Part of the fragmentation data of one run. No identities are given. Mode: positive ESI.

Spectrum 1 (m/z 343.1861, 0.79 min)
mz | abundance
:-: | :-:
340.6908 | 7
329.0705 | 7
302.2069 | 7
300.2194 | 7
275.1761 | 6
273.1713 | 7
263.0570 | 6
255.7403 | 7
238.1287 | 6
233.0814 | 6
218.9510 | 7
193.0920 | 6
165.0734 | 6
164.1016 | 6
164.0798 | 28
163.0759 | 100
157.0828 | 6
105.0338 | 46

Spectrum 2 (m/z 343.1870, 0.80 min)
mz | abundance
:-: | :-:
341.2084 | 4
341.1827 | 4
293.2159 | 5
284.1161 | 4
231.0368 | 4
227.1579 | 4
213.9231 | 4
189.9965 | 4
185.1605 | 5
185.1145 | 4
165.0836 | 4
164.0781 | 13
163.0757 | 100
153.0153 | 4
132.0994 | 3
116.0733 | 4
106.0383 | 14
105.0338 | 42

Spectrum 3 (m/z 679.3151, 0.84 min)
mz | abundance
:-: | :-:
605.0847 | 3
546.0444 | 3
509.5726 | 4
483.1793 | 4
458.0280 | 3
442.1062 | 4
410.0521 | 3
367.1447 | 4
366.1404 | 32
365.1345 | 100
339.1117 | 9
338.1053 | 16
338.0316 | 3
337.1044 | 47
324.1370 | 5
318.1266 | 4
316.1156 | 4
277.9864 | 4

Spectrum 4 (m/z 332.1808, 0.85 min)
mz | abundance
:-: | :-:
203.0667 | 2
150.0635 | 11
149.0601 | 100
106.0362 | 3
105.0339 | 18

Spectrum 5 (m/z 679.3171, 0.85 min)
mz | abundance
:-: | :-:
661.0790 | 4
545.1717 | 4
533.0955 | 4
525.1972 | 3
476.0824 | 4
463.0374 | 4
445.9189 | 4
394.0710 | 4
367.1499 | 5
366.1363 | 35
365.1357 | 100
349.0200 | 5
339.0997 | 4
338.1053 | 9
337.1059 | 70
336.1628 | 4
250.9934 | 3
246.9747 | 3

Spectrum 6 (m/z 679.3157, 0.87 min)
mz | abundance
:-: | :-:
591.5900 | 4
533.1048 | 3
492.0481 | 4
378.0052 | 3
369.1288 | 5
367.0423 | 4
366.1371 | 9
365.1360 | 100
352.8190 | 3
340.1150 | 3
338.1080 | 14
337.1046 | 47
293.9689 | 4
293.0050 | 4
204.0766 | 4
203.0214 | 4
179.0038 | 4
149.0547 | 4

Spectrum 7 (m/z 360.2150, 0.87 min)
mz | abundance
:-: | :-:
341.1461 | 2
340.1737 | 2
327.1511 | 2
306.2122 | 2
288.0675 | 2
281.0648 | 3
261.0648 | 2
249.1354 | 3
243.1373 | 2
212.0343 | 3
165.0843 | 2
164.0781 | 13
163.1124 | 2
163.0754 | 100
141.0648 | 3
110.0697 | 2
106.0335 | 3
105.0332 | 50

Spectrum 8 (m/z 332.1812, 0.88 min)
mz | abundance
:-: | :-:
314.1677 | 3
293.0186 | 2
267.1715 | 3
266.1132 | 2
256.0362 | 3
204.0510 | 2
194.9170 | 2
185.8837 | 2
151.0637 | 2
150.0630 | 10
150.0209 | 2
149.8446 | 2
149.0597 | 100
145.0933 | 2
106.0358 | 2
105.0330 | 33

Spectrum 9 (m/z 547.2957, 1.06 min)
mz | abundance
:-: | :-:
460.1711 | 9
365.1312 | 14
364.7185 | 10
359.2676 | 9
338.1158 | 14
337.1055 | 28
207.1055 | 10
206.1005 | 13
205.0973 | 81
195.0390 | 8
189.0710 | 29
188.0706 | 100
170.0572 | 8
146.0602 | 27
144.0809 | 15
142.0653 | 13
133.0861 | 9
118.0663 | 20

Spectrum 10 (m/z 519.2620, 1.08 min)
mz | abundance
:-: | :-:
507.5015 | 7
365.1315 | 9
337.1032 | 13
331.0208 | 7
207.0961 | 7
206.0995 | 11
205.0966 | 100
189.0729 | 6
188.0703 | 66
170.0583 | 6
159.0865 | 17
147.0638 | 11
146.0608 | 43
144.0834 | 13
143.0706 | 7
130.0689 | 9
119.0666 | 9
118.0643 | 16

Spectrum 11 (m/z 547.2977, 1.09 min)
mz | abundance
:-: | :-:
365.1361 | 4
338.1094 | 5
337.1032 | 16
328.0683 | 3
305.1655 | 3
233.0801 | 4
207.1066 | 3
206.1010 | 19
205.0968 | 100
189.0728 | 9
188.0706 | 74
170.0651 | 4
163.0728 | 7
146.0612 | 24
144.0802 | 4
132.0792 | 4
131.0684 | 3
118.0644 | 10

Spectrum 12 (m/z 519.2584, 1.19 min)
mz | abundance
:-: | :-:
443.1273 | 7
337.1071 | 13
293.0255 | 7
233.0684 | 7
206.0994 | 12
205.0981 | 100
189.0752 | 16
188.0699 | 62
187.7723 | 7
175.0834 | 7
170.0628 | 7
146.0594 | 33
144.0808 | 18
143.1076 | 8
133.0816 | 7
132.0801 | 6
118.0649 | 8
117.0694 | 8

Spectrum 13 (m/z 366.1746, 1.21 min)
mz | abundance
:-: | :-:
336.0682 | 19
324.9971 | 17
243.0940 | 20
216.1272 | 19
209.0773 | 17
206.1032 | 24
205.0966 | 100
202.0877 | 18
188.0710 | 67
159.1001 | 23
146.0590 | 33
144.0780 | 36
143.0719 | 18
142.0644 | 18
132.9784 | 19
119.0677 | 16
118.0644 | 29
111.0796 | 15

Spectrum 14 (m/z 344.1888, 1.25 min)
mz | abundance
:-: | :-:
328.0829 | 3
325.7930 | 3
315.0491 | 3
281.0413 | 3
223.1008 | 3
220.9915 | 4
184.1055 | 5
183.0987 | 33
165.0819 | 4
164.0783 | 15
163.0752 | 100
157.0851 | 3
155.0707 | 4
149.0570 | 3
143.1099 | 3
136.0752 | 4
106.0365 | 3
105.0339 | 29

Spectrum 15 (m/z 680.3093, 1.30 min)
mz | abundance
:-: | :-:
642.5421 | 4
595.0231 | 4
585.1035 | 4
553.0684 | 4
527.0804 | 4
484.0365 | 4
474.0932 | 6
425.9614 | 4
367.1419 | 4
366.1374 | 17
365.1365 | 100
338.1084 | 14
337.1048 | 56
273.0266 | 4
197.0110 | 4
192.0739 | 4
181.0872 | 4
110.0718 | 4

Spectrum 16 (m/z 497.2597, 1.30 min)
mz | abundance
:-: | :-:
451.1526 | 5
417.1037 | 6
398.6584 | 6
365.1374 | 11
339.1155 | 5
338.1083 | 45
337.1038 | 100
322.0751 | 8
303.1027 | 6
295.0503 | 8
271.1147 | 6
264.0833 | 5
259.0672 | 6
146.0647 | 5

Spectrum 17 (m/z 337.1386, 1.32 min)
mz | abundance
:-: | :-:
315.0984 | 59
281.0278 | 56
258.1048 | 62
257.0932 | 65
248.0975 | 65
227.0439 | 56
215.1402 | 62
209.0512 | 56
206.0923 | 100
200.0829 | 56
196.1066 | 56
195.0973 | 59
177.1015 | 56
167.0358 | 62
165.0937 | 56
151.0100 | 68
139.9969 | 71
120.0806 | 56

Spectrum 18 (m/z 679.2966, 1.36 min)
mz | abundance
:-: | :-:
596.5425 | 4
524.6782 | 6
474.0200 | 5
469.0378 | 5
463.0504 | 4
422.1501 | 5
367.1423 | 10
366.3304 | 4
366.1355 | 36
365.1384 | 100
365.0294 | 5
348.0143 | 4
339.1084 | 7
338.1093 | 7
337.1052 | 58
328.9336 | 5
229.1219 | 4
160.1324 | 4

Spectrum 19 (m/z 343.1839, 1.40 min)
mz | abundance
:-: | :-:
300.9846 | 3
293.0389 | 3
222.1634 | 3
215.0995 | 3
191.0475 | 3
183.0996 | 35
181.0840 | 11
176.0712 | 3
164.0787 | 11
163.0754 | 100
132.9737 | 3
125.0572 | 3
123.0399 | 3
107.0372 | 3
106.0367 | 8
105.0339 | 40
104.9595 | 3
95.0513 | 3

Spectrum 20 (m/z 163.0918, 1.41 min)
mz | abundance
:-: | :-:
152.0502 | 8
138.9896 | 8
138.0466 | 8
135.0416 | 7
130.0485 | 14
127.0527 | 9
121.0630 | 8
118.0479 | 8
106.0369 | 6
105.0336 | 100
91.0319 | 12

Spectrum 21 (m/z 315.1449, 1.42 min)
mz | abundance
:-: | :-:
299.0698 | 6
271.2620 | 6
252.1632 | 6
240.9101 | 6
230.0858 | 7
215.0207 | 6
214.0975 | 7
201.0910 | 6
183.1047 | 6
160.0895 | 6
157.0851 | 7
150.0615 | 34
149.0608 | 100
113.0219 | 6
110.9726 | 8
107.0886 | 8
105.0335 | 45
100.9293 | 6

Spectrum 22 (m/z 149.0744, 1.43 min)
mz | abundance
:-: | :-:
141.0670 | 10
132.0102 | 12
125.0963 | 12
125.0171 | 14
123.0840 | 10
112.9797 | 12
106.0337 | 22
105.0335 | 100

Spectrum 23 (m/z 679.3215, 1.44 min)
mz | abundance
:-: | :-:
498.5743 | 5
431.0689 | 5
421.1251 | 5
399.0833 | 5
368.1417 | 5
367.1472 | 7
366.1349 | 30
365.1354 | 100
343.1612 | 5
339.1109 | 7
338.1079 | 16
337.7722 | 5
337.1055 | 51
243.1035 | 5
206.0523 | 5
187.0210 | 5
163.0707 | 5
109.9779 | 5

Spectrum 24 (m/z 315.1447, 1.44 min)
mz | abundance
:-: | :-:
313.1534 | 4
299.0878 | 4
298.1869 | 4
295.0826 | 4
285.1424 | 5
264.0316 | 4
212.0718 | 4
207.0095 | 4
190.0266 | 4
169.9987 | 4
151.0631 | 11
150.0614 | 12
149.0597 | 100
130.0462 | 4
122.0605 | 4
106.0380 | 4
105.0696 | 4
105.0323 | 33

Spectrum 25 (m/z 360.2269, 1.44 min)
mz | abundance
:-: | :-:
344.1547 | 5
343.1562 | 12
342.2374 | 3
282.0955 | 4
225.1307 | 3
201.1192 | 3
199.0621 | 4
181.0925 | 3
172.0736 | 3
164.0765 | 9
163.0755 | 100
163.0133 | 4
146.9431 | 4
141.0552 | 3
139.0670 | 3
106.0347 | 6
105.0634 | 3
105.0332 | 27

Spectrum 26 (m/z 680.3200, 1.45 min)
mz | abundance
:-: | :-:
519.1411 | 4
510.0712 | 4
497.5139 | 5
480.0817 | 4
456.5487 | 5
400.0491 | 4
367.1369 | 8
366.1355 | 38
365.1357 | 100
339.1049 | 6
338.1061 | 7
337.1049 | 63
280.8480 | 5
236.0897 | 4
203.0355 | 5
196.9205 | 4
177.0460 | 4
148.0804 | 5

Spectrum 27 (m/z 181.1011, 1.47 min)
mz | abundance
:-: | :-:
173.0844 | 22
171.0828 | 23
170.0765 | 28
165.0870 | 33
162.0805 | 26
159.9688 | 27
154.1215 | 26
153.0694 | 23
143.0956 | 23
142.0558 | 32
141.9555 | 100
130.0462 | 22
123.0465 | 24
113.9613 | 59
109.0604 | 23
107.0495 | 24
101.9987 | 21
97.9690 | 97

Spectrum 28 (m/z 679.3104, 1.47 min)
mz | abundance
:-: | :-:
589.2178 | 4
535.5633 | 5
455.0886 | 4
441.0161 | 4
397.0802 | 4
367.1411 | 3
366.1364 | 29
365.1346 | 100
338.1081 | 6
337.1048 | 53
332.9916 | 4
319.9272 | 4
293.1206 | 3
272.0256 | 3
229.0135 | 3
217.1074 | 4
163.0768 | 4
121.8541 | 3

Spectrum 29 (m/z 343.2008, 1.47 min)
mz | abundance
:-: | :-:
341.2769 | 8
323.0714 | 4
299.2728 | 4
287.0323 | 4
199.1055 | 4
193.9106 | 4
184.1022 | 6
184.0719 | 4
183.0968 | 15
182.0865 | 4
181.0794 | 5
171.0866 | 5
165.0815 | 5
164.0775 | 11
163.0752 | 100
127.0370 | 4
106.0362 | 8
105.0332 | 50

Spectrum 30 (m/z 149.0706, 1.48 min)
mz | abundance
:-: | :-:
147.0757 | 31
131.9714 | 38
118.0436 | 58
114.9706 | 42
106.0378 | 36
105.0318 | 100

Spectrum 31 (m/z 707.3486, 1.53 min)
mz | abundance
:-: | :-:
672.1872 | 7
577.6013 | 6
554.3549 | 7
508.0704 | 6
503.0592 | 6
467.9960 | 6
430.2396 | 6
417.8145 | 6
367.1441 | 16
366.1359 | 32
365.1355 | 100
343.8908 | 6
323.1393 | 6
320.9699 | 7
312.9810 | 7
261.1128 | 6
260.0217 | 6
160.9964 | 7

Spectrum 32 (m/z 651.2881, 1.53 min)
mz | abundance
:-: | :-:
610.4863 | 5
589.2949 | 6
417.2864 | 4
387.1043 | 4
365.1324 | 4
360.0254 | 4
339.1088 | 11
338.1085 | 42
337.2061 | 5
337.1043 | 100
243.0937 | 4
215.0236 | 8
183.0966 | 8
136.0775 | 4

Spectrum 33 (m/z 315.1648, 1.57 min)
mz | abundance
:-: | :-:
313.2057 | 4
309.1413 | 5
295.0366 | 6
281.2479 | 5
277.0624 | 6
259.0479 | 6
256.0805 | 7
225.0680 | 6
219.0715 | 7
181.0337 | 5
161.1276 | 5
153.0545 | 5
150.0622 | 23
149.0599 | 100
110.9768 | 6
106.0376 | 5
105.0335 | 60

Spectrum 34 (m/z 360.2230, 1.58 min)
mz | abundance
:-: | :-:
328.1765 | 4
320.8310 | 4
316.1228 | 4
295.9697 | 5
268.8965 | 4
267.0544 | 4
242.8272 | 3
225.9936 | 4
210.0355 | 4
209.1518 | 4
199.0550 | 6
184.7954 | 4
165.0817 | 4
164.0785 | 14
163.0750 | 100
160.9914 | 3
106.0403 | 4
105.0340 | 21

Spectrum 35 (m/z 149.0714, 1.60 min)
mz | abundance
:-: | :-:
142.0984 | 27
140.0417 | 35
139.0294 | 26
130.0079 | 23
128.9544 | 32
117.0370 | 35
116.0004 | 30
106.0389 | 26
105.0333 | 100

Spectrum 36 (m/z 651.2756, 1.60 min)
mz | abundance
:-: | :-:
648.3000 | 9
627.5068 | 7
590.2556 | 7
586.4169 | 7
579.6289 | 6
568.5392 | 7
513.1155 | 7
509.1779 | 9
479.9683 | 7
339.1100 | 23
338.1096 | 37
337.1061 | 100
330.8002 | 6
229.0345 | 7
216.9696 | 7
203.0014 | 7
197.0032 | 7
180.9828 | 9

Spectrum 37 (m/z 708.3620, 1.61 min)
mz | abundance
:-: | :-:
679.1017 | 6
553.1478 | 7
542.5610 | 7
541.2651 | 7
533.6829 | 6
523.0349 | 6
521.6308 | 6
506.0736 | 8
430.1735 | 6
420.1015 | 6
367.1445 | 11
366.1370 | 39
365.1364 | 100
285.0013 | 6
266.9926 | 6
149.0594 | 6
143.9745 | 6
102.0529 | 9

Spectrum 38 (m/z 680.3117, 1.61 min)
mz | abundance
:-: | :-:
651.5640 | 4
592.0730 | 3
553.0588 | 2
550.5414 | 3
368.1664 | 2
367.1382 | 8
366.1382 | 25
365.1357 | 100
339.1117 | 5
338.1071 | 11
337.1052 | 56
314.9607 | 3
307.1693 | 2
295.0365 | 2
283.1181 | 3
244.1145 | 3
227.1217 | 3
197.0516 | 2

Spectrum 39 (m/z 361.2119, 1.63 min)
mz | abundance
:-: | :-:
313.1286 | 4
309.1237 | 4
302.0235 | 6
301.1155 | 4
282.0887 | 4
276.1133 | 4
245.9881 | 6
231.0981 | 4
230.1098 | 5
203.1033 | 4
179.0036 | 5
164.0789 | 30
163.0752 | 100
162.8457 | 4
126.9339 | 4
120.0762 | 4
106.0377 | 5
105.0336 | 17

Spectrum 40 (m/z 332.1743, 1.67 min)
mz | abundance
:-: | :-:
330.1712 | 6
305.0961 | 6
300.1813 | 6
268.1731 | 6
258.0504 | 7
243.0502 | 6
225.1276 | 6
203.0637 | 6
200.1898 | 6
199.1840 | 6
192.1068 | 6
157.0825 | 8
151.0931 | 6
150.0585 | 13
149.0602 | 100
111.0752 | 6
106.0357 | 6
105.0339 | 41

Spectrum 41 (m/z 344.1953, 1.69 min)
mz | abundance
:-: | :-:
335.0918 | 2
280.1120 | 2
226.0773 | 2
165.0791 | 2
164.0796 | 14
163.0748 | 100
138.0489 | 2
106.0397 | 4
105.0327 | 20

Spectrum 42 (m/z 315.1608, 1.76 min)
mz | abundance
:-: | :-:
313.1767 | 5
267.0577 | 5
265.9607 | 4
253.1335 | 3
250.1059 | 4
233.0630 | 3
216.1914 | 4
207.1412 | 3
197.9878 | 4
165.0581 | 4
163.0692 | 3
156.0950 | 3
150.0626 | 13
149.0595 | 100
141.1072 | 4
110.0697 | 4
105.0336 | 37
99.0487 | 4

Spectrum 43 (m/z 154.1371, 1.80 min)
mz | abundance
:-: | :-:
152.1067 | 52
152.0209 | 60
151.9732 | 74
147.0395 | 55
146.0431 | 69
143.0362 | 50
142.0298 | 64
139.0178 | 57
138.0303 | 62
137.1022 | 79
126.0954 | 50
123.0796 | 55
113.9618 | 55
112.1086 | 55
111.0795 | 50
99.0645 | 50
98.0610 | 100
93.0691 | 57

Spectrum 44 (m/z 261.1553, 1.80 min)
mz | abundance
:-: | :-:
259.0932 | 32
258.1497 | 32
233.0734 | 32
218.0664 | 35
206.8666 | 35
195.0474 | 35
190.0781 | 33
188.0690 | 100
181.0851 | 33
181.0545 | 36
181.0338 | 32
180.1067 | 35
170.0662 | 36
167.1104 | 33
151.1103 | 32
147.1022 | 32
144.1058 | 42
123.0796 | 32

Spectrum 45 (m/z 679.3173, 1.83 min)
mz | abundance
:-: | :-:
677.6366 | 5
674.4677 | 5
636.4587 | 4
560.2596 | 5
544.1417 | 5
495.1001 | 4
479.2109 | 5
367.1371 | 5
366.1392 | 44
365.1362 | 100
338.1046 | 23
337.1036 | 59
270.1434 | 5
265.0018 | 5
197.0964 | 5
183.0994 | 5
138.0513 | 4
105.0329 | 5

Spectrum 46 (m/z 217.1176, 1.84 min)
mz | abundance
:-: | :-:
215.0255 | 7
200.0661 | 6
195.0490 | 10
194.9390 | 6
183.1014 | 17
176.0368 | 6
172.0979 | 14
145.0824 | 13
144.0801 | 100
143.0722 | 7
131.9746 | 7
130.0643 | 7
128.0468 | 10
125.0504 | 6
125.0149 | 6
105.0319 | 16
101.0603 | 6
93.0691 | 5

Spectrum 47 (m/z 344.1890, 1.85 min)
mz | abundance
:-: | :-:
309.2043 | 5
301.1501 | 5
287.1030 | 7
285.0282 | 6
276.1266 | 5
268.0983 | 5
257.0906 | 7
243.0224 | 5
240.0992 | 6
213.0196 | 5
182.0275 | 5
167.1077 | 5
164.0777 | 25
163.1046 | 5
163.0746 | 100
106.0349 | 7
105.0326 | 55
98.9853 | 5

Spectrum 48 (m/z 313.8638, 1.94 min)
mz | abundance
:-: | :-:
295.1578 | 6
294.8216 | 5
263.1544 | 7
253.0985 | 5
245.1439 | 5
227.1788 | 5
220.1086 | 5
216.0072 | 5
176.1134 | 6
159.0623 | 5
150.0620 | 14
149.0591 | 100
123.0774 | 5
123.0456 | 5
115.0410 | 5
113.0811 | 5
110.0685 | 5
105.0322 | 24

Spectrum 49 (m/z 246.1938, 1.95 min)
mz | abundance
:-: | :-:
226.1776 | 25
222.1248 | 24
218.1221 | 29
215.0090 | 25
213.1182 | 39
211.1347 | 27
192.0380 | 30
188.0965 | 46
187.0956 | 100
175.1174 | 39
171.0185 | 26
168.0523 | 27
160.9913 | 25
155.0732 | 24
138.0980 | 25
129.1036 | 34
116.9553 | 24
102.0610 | 26

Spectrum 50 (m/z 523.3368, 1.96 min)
mz | abundance
:-: | :-:
516.2614 | 60
515.9294 | 51
515.5819 | 49
508.0152 | 60
503.9246 | 47
489.7703 | 49
455.5508 | 49
375.7008 | 47
366.1588 | 51
331.0280 | 47
303.0818 | 62
291.0953 | 51
250.1498 | 45
232.0670 | 55
210.9816 | 45
209.0598 | 47
181.9819 | 45
129.1077 | 100

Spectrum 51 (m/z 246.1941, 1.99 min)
mz | abundance
:-: | :-:
244.1314 | 13
228.0307 | 10
227.0868 | 10
211.0279 | 9
199.1757 | 8
194.0574 | 10
189.0903 | 10
187.0952 | 100
183.0268 | 9
159.0674 | 8
149.0959 | 7
147.1119 | 8
132.1013 | 10
131.1641 | 10
125.0572 | 7
121.0701 | 8
120.0567 | 7
85.0281 | 10

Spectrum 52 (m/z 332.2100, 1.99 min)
mz | abundance
:-: | :-:
327.8526 | 9
316.1322 | 12
315.1264 | 20
285.1526 | 12
268.1375 | 9
253.1145 | 9
251.0154 | 9
225.0890 | 9
216.0540 | 9
179.0117 | 9
150.0633 | 29
149.0600 | 100
130.0644 | 13
129.1025 | 13
125.0594 | 10
120.0857 | 14
113.0664 | 9
105.0336 | 22

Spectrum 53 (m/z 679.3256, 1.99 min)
mz | abundance
:-: | :-:
676.3207 | 3
607.7975 | 3
593.7679 | 3
564.4982 | 3
559.9208 | 3
527.8660 | 3
425.1905 | 3
387.1240 | 3
373.0735 | 4
367.2479 | 3
367.1437 | 6
366.1398 | 24
365.1357 | 100
338.1082 | 16
337.1057 | 48
283.0882 | 4
169.0616 | 3
159.0900 | 3

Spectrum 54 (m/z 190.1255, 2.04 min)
mz | abundance
:-: | :-:
188.0747 | 4
174.0619 | 4
161.0999 | 4
160.9889 | 5
158.0534 | 5
153.0890 | 5
151.0370 | 4
146.1056 | 10
145.1038 | 20
144.9591 | 4
144.1019 | 100
142.0677 | 5
141.9800 | 5
140.0511 | 4
139.9782 | 4
137.0626 | 5
118.0871 | 5
97.9870 | 4

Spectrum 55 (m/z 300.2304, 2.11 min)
mz | abundance
:-: | :-:
285.1726 | 8
284.1757 | 36
283.1750 | 89
273.1049 | 14
257.2475 | 12
239.0069 | 7
236.1401 | 7
217.1279 | 7
210.0730 | 7
195.1263 | 16
177.1104 | 20
153.0767 | 7
151.0746 | 7
137.0598 | 100
133.0853 | 46
122.0353 | 27
110.0697 | 7
94.0410 | 13

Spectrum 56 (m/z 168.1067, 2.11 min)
mz | abundance
:-: | :-:
166.0822 | 7
154.0326 | 7
150.1186 | 12
149.1176 | 100
148.0441 | 7
147.0355 | 6
144.0008 | 7
132.0605 | 7
131.1079 | 38
127.9777 | 6
125.9852 | 8
123.0497 | 7
121.0500 | 7
117.0912 | 39
112.0450 | 9
110.0358 | 7
109.0624 | 6
100.9873 | 7

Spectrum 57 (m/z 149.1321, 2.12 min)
mz | abundance
:-: | :-:
147.0419 | 19
140.0590 | 22
134.0584 | 15
132.1062 | 17
130.0054 | 17
121.0499 | 24
118.0955 | 17
117.0936 | 18
113.9647 | 18
106.0337 | 19
105.0330 | 100
102.0349 | 23

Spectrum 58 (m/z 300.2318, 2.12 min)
mz | abundance
:-: | :-:
284.1817 | 20
283.1756 | 67
271.1082 | 6
257.2531 | 9
251.1288 | 7
195.1219 | 9
177.1117 | 20
163.0818 | 8
149.0654 | 7
137.0603 | 100
133.0865 | 59
122.0378 | 16
121.0653 | 6
112.0476 | 7
111.0795 | 6
108.0660 | 6
103.0758 | 7
94.0418 | 9

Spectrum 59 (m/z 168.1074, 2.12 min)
mz | abundance
:-: | :-:
166.1428 | 7
159.0824 | 6
151.1142 | 11
151.0712 | 5
150.1210 | 7
149.1169 | 100
148.9793 | 5
148.0756 | 5
147.0323 | 11
131.1060 | 17
123.0928 | 5
123.0473 | 7
117.0904 | 15
109.0666 | 6
105.0696 | 5
105.0329 | 6
99.0862 | 5
98.9576 | 5

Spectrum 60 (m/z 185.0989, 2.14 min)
mz | abundance
:-: | :-:
183.0971 | 10
170.0557 | 39
167.0683 | 13
165.0916 | 17
157.0154 | 11
155.0312 | 10
154.0619 | 45
153.0550 | 100
149.0814 | 10
141.9573 | 27
141.0922 | 10
138.0304 | 10
125.0596 | 31
123.0441 | 14
119.0820 | 10
112.1171 | 10
111.0431 | 10
97.9688 | 23

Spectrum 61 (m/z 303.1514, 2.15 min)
mz | abundance
:-: | :-:
287.1369 | 4
285.2970 | 4
274.1031 | 7
242.1013 | 4
233.0145 | 4
200.0803 | 4
197.0588 | 5
190.0623 | 4
187.0619 | 4
176.0423 | 4
169.0612 | 6
151.0713 | 6
138.0628 | 11
137.0600 | 100
125.0728 | 4
122.0359 | 17
94.0403 | 7
94.0094 | 4

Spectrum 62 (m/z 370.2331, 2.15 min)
mz | abundance
:-: | :-:
360.1200 | 42
355.2581 | 40
334.8628 | 46
324.1875 | 40
308.2229 | 52
262.0230 | 40
241.9174 | 42
228.1449 | 40
216.1476 | 42
215.1433 | 46
185.1254 | 46
171.0992 | 100
139.0411 | 44
123.1149 | 46
122.0693 | 52
122.0386 | 52
110.0707 | 42
93.0467 | 62

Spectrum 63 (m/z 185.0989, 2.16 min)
mz | abundance
:-: | :-:
183.1038 | 7
183.0268 | 6
170.0571 | 14
168.0302 | 6
165.0919 | 12
154.0620 | 35
153.0547 | 100
141.9588 | 9
140.0417 | 9
139.0379 | 11
127.0375 | 8
125.0592 | 33
123.0809 | 7
123.0443 | 9
113.0389 | 8
111.0443 | 10
110.0353 | 13
99.0430 | 10

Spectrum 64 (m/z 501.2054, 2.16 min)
mz | abundance
:-: | :-:
498.5790 | 60
455.3347 | 57
416.7344 | 74
390.1028 | 60
350.0943 | 62
327.0935 | 62
310.1141 | 60
296.1238 | 55
244.9449 | 67
242.0689 | 55
189.0440 | 55
185.0848 | 100
158.9973 | 52
158.1485 | 55
144.0724 | 64
143.0029 | 60
137.0591 | 81
129.1093 | 52

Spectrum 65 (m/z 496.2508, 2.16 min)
mz | abundance
:-: | :-:
379.8668 | 9
348.1416 | 10
347.1347 | 14
337.0983 | 11
317.1266 | 11
281.1046 | 10
259.0884 | 9
242.0731 | 8
236.0767 | 8
198.1249 | 8
186.0839 | 12
185.0809 | 100
170.0613 | 12
154.0599 | 13
153.0533 | 16
138.0677 | 8
125.0591 | 11
110.0359 | 11

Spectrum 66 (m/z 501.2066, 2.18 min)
mz | abundance
:-: | :-:
484.2246 | 80
422.9672 | 100
405.1033 | 73
355.0818 | 77
343.1035 | 83
317.0921 | 80
311.1161 | 87
285.1633 | 73
283.1550 | 83
282.1322 | 70
268.1179 | 80
226.1790 | 70
213.1647 | 87
203.0326 | 90
187.0564 | 80
157.0428 | 80
110.0780 | 70
107.0495 | 73

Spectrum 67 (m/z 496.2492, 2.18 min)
mz | abundance
:-: | :-:
493.2261 | 5
348.1400 | 9
347.1311 | 18
312.1304 | 5
299.1077 | 6
268.1081 | 5
221.0754 | 8
187.0618 | 5
186.0860 | 18
185.0813 | 100
179.0383 | 5
170.0567 | 6
165.0529 | 5
160.0820 | 5
154.0594 | 9
153.0562 | 15
129.0994 | 8
125.0590 | 16

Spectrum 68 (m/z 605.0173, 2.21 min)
mz | abundance
:-: | :-:
599.6345 | 59
598.9586 | 68
598.2965 | 49
531.2817 | 46
522.7427 | 70
512.2466 | 65
485.7358 | 63
422.2086 | 56
382.1942 | 49
366.1381 | 52
365.1382 | 100
337.1025 | 50
315.1536 | 68
281.0880 | 48
280.1298 | 57
261.1707 | 54
202.0852 | 46
136.0743 | 51

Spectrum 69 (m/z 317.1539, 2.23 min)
mz | abundance
:-: | :-:
281.1025 | 22
264.0948 | 13
263.0918 | 44
251.0903 | 31
235.0937 | 17
227.0914 | 36
221.0768 | 15
210.0824 | 14
209.0805 | 63
203.0727 | 13
197.0812 | 73
194.0588 | 45
185.0814 | 14
182.0577 | 15
167.0698 | 24
150.0628 | 16
149.0595 | 100
105.0335 | 18

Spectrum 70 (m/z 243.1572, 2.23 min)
mz | abundance
:-: | :-:
241.1419 | 11
241.1046 | 7
226.7624 | 7
224.1801 | 10
223.0950 | 6
222.1337 | 7
209.1489 | 6
209.1181 | 7
205.0376 | 7
199.1363 | 7
197.1282 | 100
195.1140 | 6
183.1047 | 6
167.0975 | 7
141.0646 | 7
132.1022 | 33
107.0886 | 6
99.0446 | 7

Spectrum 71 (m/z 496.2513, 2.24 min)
mz | abundance
:-: | :-:
347.1367 | 21
337.1083 | 10
317.1225 | 26
299.1155 | 13
282.1046 | 10
281.1028 | 46
267.1193 | 10
227.0912 | 45
210.0828 | 12
209.0811 | 34
194.0531 | 18
186.0835 | 16
185.0813 | 100
170.0577 | 10
154.0635 | 9
153.0546 | 28
133.0500 | 20
97.0289 | 9

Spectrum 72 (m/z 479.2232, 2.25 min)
mz | abundance
:-: | :-:
337.1071 | 18
317.1219 | 18
299.1122 | 30
281.1021 | 83
263.0899 | 19
251.0916 | 17
227.0907 | 87
209.0807 | 100
197.0814 | 32
194.0568 | 29
185.0805 | 63
182.0567 | 22
179.0315 | 28
178.0636 | 27
170.0571 | 15
167.0700 | 26
137.0608 | 13
133.0515 | 15

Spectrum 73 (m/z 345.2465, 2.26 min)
mz | abundance
:-: | :-:
328.2070 | 17
327.2016 | 85
311.1245 | 16
275.1023 | 16
274.0789 | 13
215.1031 | 17
214.1176 | 13
197.0806 | 13
187.1070 | 44
185.0810 | 48
177.1109 | 20
165.0790 | 18
164.0783 | 30
163.0751 | 100
154.0657 | 12
153.0561 | 16
133.0864 | 45
105.0342 | 58

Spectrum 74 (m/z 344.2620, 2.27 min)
mz | abundance
:-: | :-:
328.2041 | 20
327.2015 | 100
311.1302 | 3
284.1764 | 4
283.1725 | 7
240.1526 | 3
239.1492 | 7
231.1698 | 3
221.1371 | 12
187.1059 | 8
185.0804 | 10
178.1122 | 4
177.1125 | 27
164.0786 | 9
163.0751 | 70
134.0896 | 5
133.0861 | 45
105.0325 | 15

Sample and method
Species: Homo sapiens
Mass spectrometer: maXis
Material: skin swab
Data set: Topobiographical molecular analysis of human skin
